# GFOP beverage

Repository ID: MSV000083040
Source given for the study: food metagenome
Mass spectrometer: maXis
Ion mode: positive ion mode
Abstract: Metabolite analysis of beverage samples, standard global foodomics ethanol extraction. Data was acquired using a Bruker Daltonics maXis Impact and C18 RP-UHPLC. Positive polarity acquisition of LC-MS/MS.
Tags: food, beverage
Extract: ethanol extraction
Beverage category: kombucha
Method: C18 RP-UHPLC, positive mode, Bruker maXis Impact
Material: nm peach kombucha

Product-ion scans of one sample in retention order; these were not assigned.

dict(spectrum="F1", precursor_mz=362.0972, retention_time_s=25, moz=[69.036,85.030,97.030,127.039,145.051,146.054,155.029,158.996,163.059,170.994,177.007,182.035,185.044,189.009,191.040,200.044,201.007,203.053,219.017,243.018,261.027,279.036], h=[61,153,127,306,269,47,54,80,47,63,86,54,245,80,84,145,93,999,162,50,194,90])

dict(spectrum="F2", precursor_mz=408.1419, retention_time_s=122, moz=[138.068,153.041,166.044,195.089,204.063,217.070,223.065,225.058,232.071,235.081,241.076,320.105], h=[58,45,85,252,51,999,126,47,425,144,519,132])

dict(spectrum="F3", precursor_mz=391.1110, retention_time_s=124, moz=[138.067,163.038,195.088,195.118,196.089], h=[122,53,999,41,105])

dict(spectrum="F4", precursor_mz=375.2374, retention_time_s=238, moz=[95.085,99.079,107.086,109.103,111.081,121.101,122.105,125.098,135.116,137.132,149.133,177.163,178.167,195.176,213.184], h=[107,44,132,53,74,332,43,51,75,145,78,999,108,145,76])

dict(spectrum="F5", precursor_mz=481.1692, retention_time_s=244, moz=[302.043,317.067,481.167], h=[54,363,999])

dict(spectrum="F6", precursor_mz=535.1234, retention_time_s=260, moz=[139.038,140.043,151.041,163.041,203.063,225.054,229.050,231.065,232.072,243.061,271.058,349.072,351.086,352.086,361.072,369.094,379.082,391.081,397.093,398.093,499.109,517.118], h=[999,74,56,61,55,171,62,438,88,59,128,65,127,56,67,113,153,76,421,88,104,75])

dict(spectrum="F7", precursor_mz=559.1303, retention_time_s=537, moz=[223.063,225.047,285.007,287.010,300.063,301.061,356.072,357.071,559.131], h=[73,95,45,88,62,85,62,76,999])

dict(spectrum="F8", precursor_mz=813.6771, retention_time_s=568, moz=[184.073,185.077,631.565,632.570], h=[999,62,408,116])

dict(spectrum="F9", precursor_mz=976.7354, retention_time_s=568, moz=[239.236,282.280,283.281,304.263,305.266,306.278,307.279,308.291,573.485,574.491,575.504,576.510,577.520,597.481,598.487,808.577], h=[42,219,70,999,265,713,161,75,303,124,574,236,42,156,70,41])

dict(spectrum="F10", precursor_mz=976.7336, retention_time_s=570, moz=[282.280,283.284,304.264,305.268,306.280,307.281,308.294,573.488,574.489,575.501,576.505,577.519,597.487,599.496,808.573,809.594], h=[331,46,999,214,739,131,50,287,149,658,212,83,136,61,46,42])

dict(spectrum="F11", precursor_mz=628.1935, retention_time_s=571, moz=[223.063,224.062,225.042,226.043,266.998,281.049,282.052,285.009,286.007,287.006,297.082,299.062,300.064,303.023,355.069,356.069,357.072,359.030,361.027,371.101,373.095,429.087], h=[516,77,279,96,91,117,62,395,96,75,84,523,88,72,999,307,154,195,85,209,77,100])

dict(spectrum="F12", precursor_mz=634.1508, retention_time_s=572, moz=[223.067,224.067,225.058,301.059,302.056,355.081,357.068,358.069,634.151], h=[99,52,115,46,44,48,149,62,999])
